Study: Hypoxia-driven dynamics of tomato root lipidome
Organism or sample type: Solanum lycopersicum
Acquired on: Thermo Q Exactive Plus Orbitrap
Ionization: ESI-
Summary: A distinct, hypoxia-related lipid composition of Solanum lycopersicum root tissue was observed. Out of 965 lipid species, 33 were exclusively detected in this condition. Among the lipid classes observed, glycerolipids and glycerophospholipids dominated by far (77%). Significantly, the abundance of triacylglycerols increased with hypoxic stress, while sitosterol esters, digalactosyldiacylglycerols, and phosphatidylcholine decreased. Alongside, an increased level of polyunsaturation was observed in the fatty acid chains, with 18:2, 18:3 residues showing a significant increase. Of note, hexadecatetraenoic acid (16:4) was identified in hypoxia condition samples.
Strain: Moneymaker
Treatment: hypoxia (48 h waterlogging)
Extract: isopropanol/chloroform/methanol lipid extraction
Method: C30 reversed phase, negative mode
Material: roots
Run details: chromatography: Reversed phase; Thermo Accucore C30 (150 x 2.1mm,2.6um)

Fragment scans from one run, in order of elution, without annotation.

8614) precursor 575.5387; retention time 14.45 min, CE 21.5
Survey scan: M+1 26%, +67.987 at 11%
Peak m/z:
64.8907 70.0886 70.0929 324.0010 529.5345
norm. int.:
1218 6279 5845 1288 10000

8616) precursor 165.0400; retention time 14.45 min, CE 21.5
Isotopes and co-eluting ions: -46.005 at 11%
Peak m/z:
74.9891 121.0283 149.0085 165.0406
norm. int.:
580 3132 10000 7158

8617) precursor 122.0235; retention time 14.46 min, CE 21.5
Peak m/z:
93.9186 94.0284 122.0236
norm. int.:
922 4238 10000

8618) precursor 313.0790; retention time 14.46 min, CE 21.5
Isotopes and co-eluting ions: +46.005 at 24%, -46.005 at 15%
Peak m/z:
67.0174 75.0073 91.0207 151.9500 255.2343 297.0472 303.0956
norm. int.:
474 5674 10000 444 898 570 604

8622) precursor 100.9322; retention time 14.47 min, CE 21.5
Peak m/z:
70.4515 100.9322
norm. int.:
376 10000

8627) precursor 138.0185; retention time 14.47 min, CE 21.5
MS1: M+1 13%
Peak m/z:
108.0202 111.0076 138.0184
norm. int.:
932 323 10000

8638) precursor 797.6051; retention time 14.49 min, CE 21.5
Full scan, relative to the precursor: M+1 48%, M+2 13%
Peak m/z:
81.9562 241.2171 288.2927 466.2935 737.5837
norm. int.:
540 2461 8008 671 10000

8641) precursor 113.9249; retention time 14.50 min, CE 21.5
Peak m/z:
50.9415 61.0196 68.9943 69.9976 97.9296 113.9249
norm. int.:
132 159 5493 4641 793 10000

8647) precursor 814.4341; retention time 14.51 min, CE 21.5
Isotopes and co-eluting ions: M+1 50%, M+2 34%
Peak m/z:
66.0479 96.9584 141.9590 196.8939 243.0378 255.2335 258.7791 712.4984 737.4821 754.3910 796.4201 814.4327
norm. int.:
274 304 408 538 260 330 253 403 316 2878 764 10000

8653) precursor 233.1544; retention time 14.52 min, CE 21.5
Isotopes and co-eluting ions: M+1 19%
Peak m/z:
119.1441 188.9429 233.1541
norm. int.:
92 154 10000

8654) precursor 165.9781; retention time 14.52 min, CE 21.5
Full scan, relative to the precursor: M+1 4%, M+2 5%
Peak m/z:
78.8823 85.9761 95.0149 150.0084 165.9781
norm. int.:
109 92 102 294 10000

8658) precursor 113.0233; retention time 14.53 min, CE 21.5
Peak m/z:
68.9943
norm. int.:
10000

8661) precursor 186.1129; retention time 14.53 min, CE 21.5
Peak m/z:
69.9516 69.9558 121.1275 125.0960 127.8879 142.8974 158.8920 186.1126
norm. int.:
1097 2625 352 5771 358 1018 1426 10000

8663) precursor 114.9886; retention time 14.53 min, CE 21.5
Peak m/z:
68.9943 71.0486 90.8985 97.9300 99.9244
norm. int.:
1771 298 203 937 10000

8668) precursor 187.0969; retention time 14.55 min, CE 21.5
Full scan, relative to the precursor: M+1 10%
Peak m/z:
59.0123 125.0593 125.0959 142.8968 143.8977 156.8042 158.8922 159.8928 183.2344 187.0969
norm. int.:
262 290 5088 1094 881 231 1115 1619 213 10000

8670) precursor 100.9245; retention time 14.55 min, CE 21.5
Peak m/z:
70.0578 100.9247
norm. int.:
1589 10000

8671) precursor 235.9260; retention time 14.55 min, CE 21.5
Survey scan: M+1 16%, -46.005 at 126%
Peak m/z:
54.9340 91.9299 100.8769 103.9188 174.0087 176.0246 178.0401 190.9275
norm. int.:
847 2367 920 2854 2646 8223 10000 1121

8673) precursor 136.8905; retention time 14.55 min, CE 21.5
Peak m/z:
93.0331 136.8906
norm. int.:
4126 10000

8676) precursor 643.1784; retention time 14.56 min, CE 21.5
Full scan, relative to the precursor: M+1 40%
Peak m/z:
100.9322 115.9198 131.0389 158.9746
norm. int.:
1871 4932 672 10000

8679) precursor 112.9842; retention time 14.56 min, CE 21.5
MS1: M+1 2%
Peak m/z:
68.9943 112.9842
norm. int.:
10000 1008

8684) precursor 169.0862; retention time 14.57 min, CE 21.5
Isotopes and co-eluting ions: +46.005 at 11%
Peak m/z:
71.0486 83.9039 97.0645 113.9789 123.0793 125.0591 125.0959 169.0857
norm. int.:
822 649 1050 604 714 1345 10000 4495

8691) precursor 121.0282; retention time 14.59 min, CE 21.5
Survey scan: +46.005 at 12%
Peak m/z:
70.5383 70.5426 93.8279 94.0281 107.1639 121.0282
norm. int.:
1785 865 399 982 356 10000

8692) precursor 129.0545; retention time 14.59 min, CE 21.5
Peak m/z:
57.9116 71.0266 75.0304 85.0280 99.9244 129.0545
norm. int.:
1788 10000 1947 4546 5029 3025

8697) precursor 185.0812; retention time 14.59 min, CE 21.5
Peak m/z:
70.0627 70.0671 125.0958 140.8986 141.0910 153.9231 156.8938 185.0808
norm. int.:
3823 5151 1860 7642 7544 965 10000 7866

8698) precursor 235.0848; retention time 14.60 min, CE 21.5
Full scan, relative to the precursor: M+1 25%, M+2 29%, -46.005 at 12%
Peak m/z:
90.9319 103.9191 128.9839 145.0158 146.9586 173.0103 178.0394 204.2107
norm. int.:
5376 1746 1987 10000 4861 2581 2355 1641

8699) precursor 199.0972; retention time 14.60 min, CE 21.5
Peak m/z:
86.9298 96.0563 96.9246 110.9417 127.1113 155.1066 156.8943 166.8901 199.0968
norm. int.:
1730 1804 3477 3115 2634 5674 4583 1975 10000

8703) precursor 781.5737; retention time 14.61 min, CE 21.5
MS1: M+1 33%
Peak m/z:
241.2171 288.2925 522.2980 714.5051 781.5740
norm. int.:
2837 9448 396 592 10000

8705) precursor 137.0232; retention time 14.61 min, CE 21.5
Peak m/z:
51.0729 75.8956 93.0332 108.0200 137.0231
norm. int.:
899 930 10000 1112 8369

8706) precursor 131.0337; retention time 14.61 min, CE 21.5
Peak m/z:
80.0363 85.0646 87.0434 99.9245 113.9248 131.0341
norm. int.:
717 2117 4648 2981 10000 2411

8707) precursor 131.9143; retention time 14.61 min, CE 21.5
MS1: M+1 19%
Peak m/z:
70.0585 99.9244 100.9321 115.9194
norm. int.:
729 488 554 10000

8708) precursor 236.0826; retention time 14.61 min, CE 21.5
Peak m/z:
52.9973 91.9296 103.9190 107.9246 133.9763 145.9292 174.0078 176.0242 178.0402 236.0837
norm. int.:
1050 3391 2695 1659 1503 1581 1342 6729 10000 2520

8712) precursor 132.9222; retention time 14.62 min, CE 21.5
Peak m/z:
100.9322 115.9194 116.9195 132.9222
norm. int.:
591 10000 455 1953

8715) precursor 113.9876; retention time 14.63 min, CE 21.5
Peak m/z:
68.9943 69.9976 97.9297 113.9878
norm. int.:
10000 8171 2509 1516

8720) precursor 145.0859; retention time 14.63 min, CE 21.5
Peak m/z:
83.0487 99.9243 100.9322 101.0595 101.9323 115.9194 116.9195 116.9273 145.0860
norm. int.:
514 362 4099 420 501 10000 1261 388 273

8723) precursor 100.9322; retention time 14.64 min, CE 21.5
Peak m/z:
83.9291 100.9322
norm. int.:
57 10000

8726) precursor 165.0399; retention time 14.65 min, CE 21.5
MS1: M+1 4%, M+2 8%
Peak m/z:
70.0342 74.9892 121.0278 149.0085 150.0086 162.1096 165.0400
norm. int.:
2098 373 1110 10000 318 233 7920

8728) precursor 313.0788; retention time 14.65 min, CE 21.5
Peak m/z:
70.0887 75.0073 91.0206 95.9216 128.9571 160.0293 255.2330 282.8911 297.0478 302.9805 311.0882
norm. int.:
2651 3823 10000 278 280 335 848 285 508 327 317

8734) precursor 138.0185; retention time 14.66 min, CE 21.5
Peak m/z:
55.6316 60.6286 65.4938 70.7408 72.4863 75.6781 87.1371 108.0202 114.5377 138.0184
norm. int.:
305 286 271 1624 257 301 303 1278 280 10000

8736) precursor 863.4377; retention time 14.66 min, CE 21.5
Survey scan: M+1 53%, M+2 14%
Peak m/z:
65.9127 103.0366 196.0377 214.0483 216.7949 219.2563 219.2750 270.9662 297.1308 400.1758 453.2784 511.2126 527.2070 533.1957 535.2143 554.8284 555.2017 579.2035 718.8423 735.6340 771.4294 851.7327
norm. int.:
519 484 514 596 490 620 1018 941 523 475 790 3799 1356 1031 1396 607 10000 4436 575 682 5933 589

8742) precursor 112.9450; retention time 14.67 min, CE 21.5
Peak m/z:
68.9942
norm. int.:
10000

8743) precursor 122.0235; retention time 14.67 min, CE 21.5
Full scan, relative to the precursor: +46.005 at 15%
Peak m/z:
68.8799 68.8841 94.0284 122.0234
norm. int.:
10000 2925 2396 5156

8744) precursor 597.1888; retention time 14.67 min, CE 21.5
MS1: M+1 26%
Peak m/z:
53.0165 100.9322 112.9842 115.9191 154.8292 158.9743 244.0233 462.7732 471.9333
norm. int.:
714 1384 887 3945 609 10000 732 766 734

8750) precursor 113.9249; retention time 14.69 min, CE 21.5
Peak m/z:
57.0331 59.0486 68.9943 69.9976 73.0384 84.0435 97.9297 113.9249
norm. int.:
204 294 7163 6860 197 180 1177 10000

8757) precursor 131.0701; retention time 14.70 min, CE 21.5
Peak m/z:
70.9715 83.8701 83.9719 85.0643 87.0438 98.9376 99.9243 110.9982 113.9249 131.0701
norm. int.:
3923 786 720 1746 4536 1591 2264 789 10000 3303

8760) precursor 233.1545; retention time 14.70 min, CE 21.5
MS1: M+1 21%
Peak m/z:
51.0692 83.0490 129.1626 188.9432 233.1541
norm. int.:
97 161 128 126 10000

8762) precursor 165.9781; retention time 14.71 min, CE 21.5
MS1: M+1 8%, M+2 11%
Peak m/z:
52.9544 57.9203 150.0079 162.0976 165.9781
norm. int.:
93 100 277 107 10000

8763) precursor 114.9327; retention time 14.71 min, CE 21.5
Peak m/z:
66.9595 68.9943 71.0488 97.9298 99.9243 114.9327
norm. int.:
227 3164 439 1044 6724 10000

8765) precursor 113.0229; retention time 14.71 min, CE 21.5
Peak m/z:
68.9943
norm. int.:
10000

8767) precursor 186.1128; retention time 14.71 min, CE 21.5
Peak m/z:
69.9512 69.9555 125.0958 142.8967 158.8917 186.1127
norm. int.:
1418 2321 5664 928 1333 10000

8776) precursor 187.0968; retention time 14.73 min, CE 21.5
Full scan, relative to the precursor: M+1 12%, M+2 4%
Peak m/z:
59.0124 99.9247 125.0598 125.0959 126.0987 142.8972 143.8975 158.8918 159.8928 169.0859 187.0969
norm. int.:
300 306 250 4932 385 767 1250 1209 1215 371 10000

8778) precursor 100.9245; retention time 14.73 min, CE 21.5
Peak m/z:
68.0527 95.0468 100.9246
norm. int.:
211 224 10000
